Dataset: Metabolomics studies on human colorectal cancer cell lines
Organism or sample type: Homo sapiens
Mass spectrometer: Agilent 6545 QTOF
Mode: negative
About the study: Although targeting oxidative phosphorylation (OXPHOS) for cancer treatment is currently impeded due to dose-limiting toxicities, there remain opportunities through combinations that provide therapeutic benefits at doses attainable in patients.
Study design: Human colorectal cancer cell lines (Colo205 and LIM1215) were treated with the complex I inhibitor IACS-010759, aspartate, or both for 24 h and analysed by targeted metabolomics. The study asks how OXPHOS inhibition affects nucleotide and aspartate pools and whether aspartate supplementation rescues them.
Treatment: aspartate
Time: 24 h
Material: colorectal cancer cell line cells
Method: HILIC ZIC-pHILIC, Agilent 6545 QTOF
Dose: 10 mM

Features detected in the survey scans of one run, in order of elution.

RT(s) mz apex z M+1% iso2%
126 138.033 8.9e3 - - -
126 238.052 8.8e3 - - -
126 233.039 8.6e3 - - -
126 165.019 8.2e3 - - -
126 853.172 8.1e3 - - -
126 816.158 7.4e3 - - -
126 425.586 7.0e3 - - -
126 199.087 6.5e3 - - -
126 298.055 6.5e3 - - -
126 251.050 6.5e3 - - -
126 147.009 6.3e3 - - -
126 335.044 6.3e3 - - -
126 224.038 6.3e3 - - -
126 121.030 5.9e3 - - -
126 294.540 5.9e3 - - -
126 165.037 5.9e3 - - -
126 206.026 5.8e3 - - -
126 237.143 5.7e3 - - -
126 611.425 5.1e3 - - -
126 870.190 4.1e3 - - -
126 139.999 4.0e3 - - -
126 505.046 4.0e3 - - -
126 671.101 3.9e3 - - -
126 300.052 3.8e3 - - -
126 809.151 3.4e3 - - -
126 607.611 3.2e3 - - -
126 544.428 3.2e3 - - -
126 303.135 3.0e3 - - -
126 635.622 2.7e3 - - -
126 544.992 2.7e3 - - -
126 316.553 2.6e3 - - -
126 1007.001 2.4e3 - - -
126 634.624 2.4e3 - - -
126 407.578 2.4e3 - - -
126 326.534 7.2e3 - - -
126 208.042 6.3e3 - - -
126 238.069 5.8e3 - - -
126 303.113 5.6e3 - - -
126 526.571 5.3e3 - - -
126 467.076 4.4e3 - - -
126 158.010 4.2e3 - - -
126 330.980 4.1e3 - - -
126 295.038 4.1e3 - - -
126 121.043 3.9e3 - - -
126 86.023 3.3e3 - - -
126 456.081 3.1e3 - - -
126 256.061 2.9e3 - - -
126 158.025 2.4e3 - - -
127 225.012 7.7e3 - - -
127 231.004 4.4e3 - - -
127 386.072 3.1e3 - - -
127 314.030 3.0e3 - - -
127 88.988 2.7e3 - - -
127 273.044 2.6e3 - - -
127 352.097 2.3e3 - - -
127 313.047 2.1e3 - - -
127 225.065 2.0e3 - - -
127 740.169 2.0e3 - - -
128 281.002 3.9e3 - - -
128 240.999 3.4e3 - - -
128 96.009 2.6e3 - - -
128 516.074 2.4e3 - - -
128 188.035 2.0e3 - - -
128 294.983 4.2e3 - - -
128 563.113 2.0e3 - - -
129 268.010 8.6e3 - - -
129 268.029 5.0e3 - - -
129 331.001 2.3e3 - - -
131 209.009 3.3e3 - - -
131 344.999 3.3e3 - - -
132 317.026 3.9e3 - - -
132 444.995 3.4e3 - - -
132 509.057 2.0e3 - - -
132 273.995 2.0e3 - - -
132 141.924 2.9e3 - - -
132 386.078 2.2e3 - - -
133 282.044 4.2e3 - - -
134 247.461 4.0e3 - - -
134 426.100 3.4e3 - - -
134 250.999 2.3e3 - - -
135 483.732 2.2e3 - - -
135 516.595 2.1e3 - - -
136 254.001 2.8e3 - - -
137 560.899 6.3e3 - - -
138 250.976 2.9e3 - - -
138 335.037 2.3e3 - - -
138 517.068 3.5e3 - - -
138 164.999 3.5e3 - - -
138 594.990 2.2e3 - - -
139 494.993 3.6e3 - - -
139 471.966 3.4e3 - - -
140 444.995 3.2e3 - - -
141 225.004 2.7e3 - - -
143 498.977 2.7e3 - - -
143 603.986 2.5e3 - - -
144 138.942 2.5e3 - - -
145 347.125 2.3e3 - - -
147 617.081 2.6e3 - - -
147 380.979 2.8e3 - - -
149 163.988 4.6e3 - - -
149 352.097 4.5e3 - - -
149 394.998 3.6e3 - - -
150 331.000 2.3e3 - - -
152 560.899 5.5e3 - - -
152 295.003 2.3e3 - - -
152 617.095 2.0e3 - - -
153 94.005 2.2e3 - - -
153 130.000 2.0e3 - - -
153 105.017 3.0e3 - - -
153 419.102 2.0e3 - - -
154 164.999 4.0e3 - - -
155 129.021 3.1e3 - - -
155 217.000 2.0e3 - - -
156 469.944 2.7e3 - - -
156 165.017 2.5e3 - - -
157 498.977 3.1e3 - - -
157 444.994 3.5e3 - - -
157 634.101 2.1e3 - - -
158 247.459 4.1e3 - - -
158 166.070 2.2e3 - - -
159 188.939 2.6e3 - - -
159 130.000 2.0e3 - - -
159 394.998 3.7e3 - - -
159 391.114 2.4e3 - - -
159 594.989 2.1e3 - - -
159 220.936 1.9e3 - - -
161 165.000 3.7e3 - - -
161 331.000 2.3e3 - - -
161 581.958 2.4e3 - - -
162 560.899 5.9e3 - - -
162 104.020 2.1e3 - - -
163 471.942 8.9e3 - - -
164 131.028 6.1e3 - - -
166 219.012 5.0e3 - - -
166 231.004 4.6e3 - - -
166 451.078 2.4e3 - - -
166 352.098 5.7e3 - - -
167 217.997 7.6e3 - - -
167 218.015 3.9e3 - - -
167 250.976 3.2e3 - - -
168 112.986 2.2e3 - - -
168 218.993 8.7e3 - - -
168 174.024 2.8e3 - - -
168 331.000 2.6e3 - - -
169 391.113 1.9e3 - - -
170 166.054 4.6e3 - - -
170 135.985 3.0e3 - - -
170 204.913 2.2e3 - - -
170 60.993 2.2e3 - - -
170 217.000 2.0e3 - - -
171 498.952 6.4e3 - - -
171 122.982 2.4e3 - - -
174 544.992 2.9e3 - - -
174 164.003 2.8e3 - - -
174 120.053 5.4e3 - - -
175 471.966 4.2e3 - - -
175 353.079 2.4e3 - - -
176 208.991 5.3e3 - - -
176 247.460 4.1e3 - - -
176 251.031 2.9e3 - - -
176 115.920 2.7e3 - - -
176 130.017 9.0e3 - - -
176 416.111 4.4e3 - - -
176 175.020 2.9e3 - - -
177 560.899 6.0e3 - - -
177 122.968 5.1e3 - - -
177 207.995 3.3e3 - - -
178 87.007 9.0e3 - - -
178 498.979 2.6e3 - - -
178 87.018 4.7e3 - - -
179 164.984 8.4e3 - - -
179 130.031 4.4e3 - - -
179 391.094 3.1e3 - - -
179 217.001 2.1e3 - - -
180 828.990 2.8e3 - - -
180 126.905 6.8e3 - - -
180 132.923 2.6e3 - - -
181 451.079 2.5e3 - - -
182 603.987 2.3e3 - - -
182 165.017 2.5e3 - - -
183 126.919 3.3e3 - - -
183 191.017 2.3e3 - - -
183 235.024 2.1e3 - - -
184 373.104 3.0e3 - - -
184 329.113 3.3e3 - - -
184 782.496 2.9e3 - - -
184 188.035 2.5e3 - - -
184 999.546 2.3e3 - - -
185 331.001 2.8e3 - - -
186 906.631 9.2e3 1 52 29
186 977.558 3.3e3 - - -
186 949.529 2.3e3 - - -
186 780.523 7.4e3 1 45 25
186 810.527 6.8e3 1 50 -
186 907.540 3.9e3 1 54 -
186 868.534 2.3e3 - - -
186 433.091 2.1e3 - - -
186 238.145 2.0e3 - - -
187 247.459 4.2e3 - - -
187 817.505 2.8e3 - - -
